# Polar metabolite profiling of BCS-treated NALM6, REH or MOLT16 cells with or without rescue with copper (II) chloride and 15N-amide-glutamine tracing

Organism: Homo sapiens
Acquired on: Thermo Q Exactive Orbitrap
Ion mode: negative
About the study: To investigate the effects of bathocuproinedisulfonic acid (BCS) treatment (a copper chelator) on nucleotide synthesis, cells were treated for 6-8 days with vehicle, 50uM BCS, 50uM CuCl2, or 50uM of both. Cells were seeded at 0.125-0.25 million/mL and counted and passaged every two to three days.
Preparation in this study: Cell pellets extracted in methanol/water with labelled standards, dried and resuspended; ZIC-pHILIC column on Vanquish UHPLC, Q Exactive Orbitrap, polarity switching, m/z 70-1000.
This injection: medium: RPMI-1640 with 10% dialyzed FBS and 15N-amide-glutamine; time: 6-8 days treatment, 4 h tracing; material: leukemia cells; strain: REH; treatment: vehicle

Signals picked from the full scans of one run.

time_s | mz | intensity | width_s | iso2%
139 | 107.026 | 2.0e5 | 27 | -
139 | 107.046 | 1.9e5 | 6 | -
141 | 171.104 | 3.4e5 | 27 | -
142 | 646.987 | 2.3e6 | 14 | 13
142 | 703.997 | 3.6e5 | 9 | -
142 | 213.975 | 1.8e5 | 12 | -
142 | 163.078 | 1.6e5 | 38 | -
142 | 744.556 | 1.5e5 | 61 | -
144 | 176.037 | 2.2e5 | 10 | -
144 | 178.985 | 1.5e5 | 9 | -
145 | 236.003 | 2.0e6 | 9 | 5
145 | 277.030 | 1.1e6 | 9 | 8
145 | 503.983 | 9.9e5 | 10 | 8
145 | 560.993 | 1.5e5 | 7 | -
145 | 161.037 | 2.4e6 | 10 | -
145 | 125.990 | 1.5e6 | 6 | -
145 | 115.078 | 1.5e6 | 9 | -
145 | 192.014 | 1.3e6 | 10 | -
145 | 126.997 | 9.8e5 | 10 | -
145 | 141.984 | 9.1e5 | 10 | -
145 | 129.058 | 8.6e5 | 12 | -
145 | 279.993 | 7.7e5 | 6 | -
145 | 197.014 | 5.7e5 | 6 | -
145 | 127.987 | 4.3e5 | 7 | -
145 | 128.994 | 3.3e5 | 10 | -
145 | 143.981 | 2.9e5 | 10 | -
145 | 206.005 | 2.8e5 | 9 | -
145 | 120.022 | 1.7e5 | 31 | -
145 | 214.146 | 1.6e5 | 6 | -
145 | 179.993 | 1.5e5 | 7 | -
147 | 121.042 | 6.2e5 | 40 | -
147 | 515.982 | 4.5e5 | 6 | 6
147 | 165.068 | 3.2e5 | 13 | -
147 | 232.926 | 3.1e5 | 3 | -
147 | 237.053 | 3.0e5 | 6 | -
147 | 162.069 | 2.7e5 | 34 | -
147 | 133.042 | 2.4e5 | 28 | -
147 | 373.992 | 1.8e5 | 6 | -
147 | 191.059 | 1.6e5 | 24 | -
147 | 90.010 | 1.5e5 | 6 | -
147 | 207.013 | 1.5e5 | 12 | -
148 | 149.037 | 3.0e5 | 19 | -
148 | 157.088 | 2.3e5 | 31 | -
148 | 164.048 | 2.1e5 | 30 | -
148 | 202.075 | 1.6e5 | 25 | -
148 | 151.053 | 1.5e5 | 34 | -
150 | 220.020 | 4.2e5 | 9 | -
150 | 245.972 | 1.8e5 | 6 | -
150 | 173.084 | 1.5e5 | 15 | -
153 | 381.982 | 2.5e6 | 16 | 9
153 | 182.988 | 1.0e6 | 16 | -
154 | 290.991 | 1.7e5 | 19 | -
157 | 192.068 | 3.8e5 | 25 | -
159 | 179.058 | 2.2e5 | 9 | -
160 | 172.959 | 1.3e6 | 7 | -
160 | 154.949 | 7.1e5 | 7 | -
160 | 232.926 | 4.6e5 | 4 | -
161 | 126.013 | 6.5e5 | 16 | -
161 | 261.938 | 5.5e5 | 15 | -
161 | 128.010 | 2.2e5 | 13 | -
161 | 178.985 | 1.7e5 | 16 | -
161 | 364.062 | 1.5e5 | 24 | -
163 | 413.943 | 3.3e5 | 18 | 15
163 | 101.061 | 2.4e5 | 51 | -
163 | 179.002 | 2.2e5 | 22 | -
164 | 310.003 | 3.4e5 | 15 | -
166 | 170.011 | 3.6e5 | 18 | -
170 | 105.047 | 1.9e5 | 24 | -
173 | 80.965 | 1.5e6 | 33 | -
173 | 122.997 | 2.0e5 | 28 | -
176 | 121.031 | 1.8e6 | 21 | -
176 | 190.056 | 3.3e5 | 22 | -
176 | 353.050 | 2.7e5 | 12 | -
179 | 175.026 | 2.2e5 | 45 | -
181 | 147.022 | 1.7e6 | 90 | -
181 | 397.948 | 1.6e6 | 9 | 11
181 | 366.971 | 1.6e6 | 12 | -
181 | 161.991 | 1.3e6 | 76 | -
181 | 122.009 | 1.2e6 | 24 | -
181 | 150.991 | 1.2e6 | 76 | -
181 | 136.996 | 9.5e5 | 78 | -
181 | 220.020 | 7.9e5 | 9 | -
181 | 533.993 | 5.5e5 | 10 | 10
181 | 407.002 | 3.7e5 | 21 | 12
181 | 232.926 | 2.8e5 | 4 | -
181 | 245.972 | 2.1e5 | 3 | -
181 | 194.988 | 1.7e5 | 10 | -
181 | 166.986 | 1.6e5 | 61 | -
181 | 133.996 | 1.6e5 | 42 | -
181 | 415.008 | 1.5e5 | 15 | -
181 | 468.954 | 1.5e5 | 30 | -
184 | 147.031 | 2.4e5 | 102 | -
185 | 131.038 | 2.0e5 | 7 | -
188 | 209.004 | 2.4e6 | 7 | -
188 | 340.014 | 2.8e5 | 12 | -
188 | 232.926 | 2.6e5 | 6 | -
188 | 96.978 | 2.3e5 | 105 | -
188 | 179.058 | 2.0e5 | 6 | -
188 | 792.540 | 1.6e5 | 10 | -
188 | 152.048 | 1.6e5 | 10 | -
188 | 112.006 | 1.6e5 | 52 | -
188 | 199.992 | 1.5e5 | 21 | -
190 | 378.989 | 1.4e6 | 11 | -
190 | 383.966 | 6.3e5 | 17 | -
190 | 220.020 | 5.5e5 | 7 | -
190 | 564.004 | 4.2e5 | 12 | 5
190 | 202.037 | 2.8e5 | 15 | -
190 | 149.995 | 1.7e5 | 15 | -
190 | 178.985 | 1.7e5 | 6 | -
191 | 129.021 | 1.3e6 | 16 | -
191 | 179.002 | 2.2e5 | 16 | -
191 | 179.000 | 1.6e5 | 9 | -
193 | 126.970 | 1.8e6 | 9 | -
193 | 382.974 | 1.0e6 | 17 | -
194 | 411.964 | 1.8e6 | 16 | -
196 | 131.038 | 1.6e5 | 6 | -
197 | 290.980 | 1.1e6 | 28 | -
197 | 135.032 | 8.5e5 | 25 | -
197 | 186.006 | 7.2e5 | 22 | -
199 | 89.025 | 1.3e6 | 19 | -
199 | 161.011 | 8.4e5 | 19 | -
199 | 87.045 | 2.5e5 | 22 | -
199 | 204.977 | 1.6e5 | 19 | -
200 | 117.021 | 1.1e6 | 22 | -
200 | 321.966 | 3.0e5 | 18 | -
200 | 287.998 | 2.4e5 | 24 | -
200 | 245.972 | 1.8e5 | 6 | -
202 | 152.001 | 3.8e5 | 24 | -
202 | 184.953 | 1.7e5 | 7 | -
202 | 291.983 | 1.6e5 | 25 | -
203 | 396.999 | 2.4e6 | 4 | -
203 | 138.021 | 2.2e6 | 19 | -
203 | 180.989 | 1.7e6 | 83 | -
203 | 194.012 | 9.7e5 | 23 | -
203 | 195.005 | 5.4e5 | 26 | -
203 | 448.920 | 3.8e5 | 6 | -
203 | 462.900 | 3.0e5 | 9 | -
203 | 140.001 | 2.6e5 | 19 | -
203 | 184.971 | 2.2e5 | 7 | -
203 | 522.855 | 1.6e5 | 7 | -
203 | 153.976 | 1.5e5 | 18 | -
205 | 80.965 | 1.5e6 | 32 | -
205 | 107.038 | 4.1e5 | 6 | -
205 | 111.058 | 3.5e5 | 19 | -
208 | 366.979 | 2.5e6 | 3 | -
208 | 396.999 | 2.4e6 | 3 | -
208 | 412.957 | 1.2e6 | 32 | -
208 | 378.989 | 1.1e6 | 3 | -
208 | 383.966 | 5.0e5 | 3 | -
208 | 552.937 | 4.5e5 | 3 | -
208 | 426.985 | 2.7e5 | 7 | -
208 | 414.921 | 2.7e5 | 22 | -
208 | 106.997 | 2.3e5 | 15 | -
208 | 341.957 | 2.2e5 | 16 | -
208 | 427.910 | 2.0e5 | 12 | -
208 | 398.994 | 1.6e5 | 9 | -
208 | 168.993 | 1.5e5 | 13 | -
208 | 597.015 | 1.5e5 | 27 | -
208 | 404.930 | 1.5e5 | 16 | -
209 | 198.978 | 1.4e6 | 29 | -
209 | 94.996 | 3.7e5 | 12 | -
209 | 125.999 | 2.4e5 | 7 | -
209 | 92.998 | 1.7e5 | 6 | -
209 | 177.998 | 1.5e5 | 27 | -
211 | 260.923 | 6.0e5 | 41 | -
211 | 83.014 | 4.3e5 | 18 | -
211 | 152.996 | 1.9e5 | 12 | -
211 | 139.983 | 1.7e5 | 6 | -
211 | 229.978 | 1.5e5 | 13 | -
212 | 73.030 | 8.6e5 | 16 | -
212 | 115.005 | 7.6e5 | 16 | -
212 | 165.994 | 3.4e5 | 80 | -
212 | 152.984 | 3.1e5 | 10 | -
212 | 201.983 | 2.7e5 | 12 | -
212 | 103.004 | 2.4e5 | 10 | -
212 | 392.987 | 2.4e5 | 32 | -
212 | 414.938 | 2.3e5 | 13 | -
212 | 413.961 | 1.9e5 | 16 | -
212 | 151.007 | 1.6e5 | 6 | -
212 | 140.991 | 1.5e5 | 7 | -
213 | 398.003 | 3.0e5 | 10 | -
213 | 267.032 | 2.0e5 | 6 | -
213 | 854.883 | 2.4e6 | 9 | 35
213 | 149.999 | 1.9e6 | 83 | -
213 | 367.971 | 1.7e6 | 6 | -
213 | 150.987 | 1.2e6 | 41 | -
213 | 430.928 | 1.2e6 | 5 | -
213 | 322.981 | 7.7e5 | 4 | 11
213 | 214.973 | 7.1e5 | 22 | -
213 | 155.964 | 6.7e5 | 18 | -
213 | 141.957 | 6.1e5 | 28 | -
213 | 220.020 | 5.4e5 | 4 | -
213 | 106.737 | 4.8e5 | 18 | -
213 | 426.704 | 4.0e5 | 7 | -
213 | 120.011 | 3.5e5 | 25 | -
213 | 80.981 | 3.0e5 | 9 | -
213 | 876.866 | 2.8e5 | 12 | -
213 | 157.964 | 2.4e5 | 15 | -
213 | 186.966 | 2.2e5 | 18 | -
213 | 152.037 | 2.0e5 | 99 | -
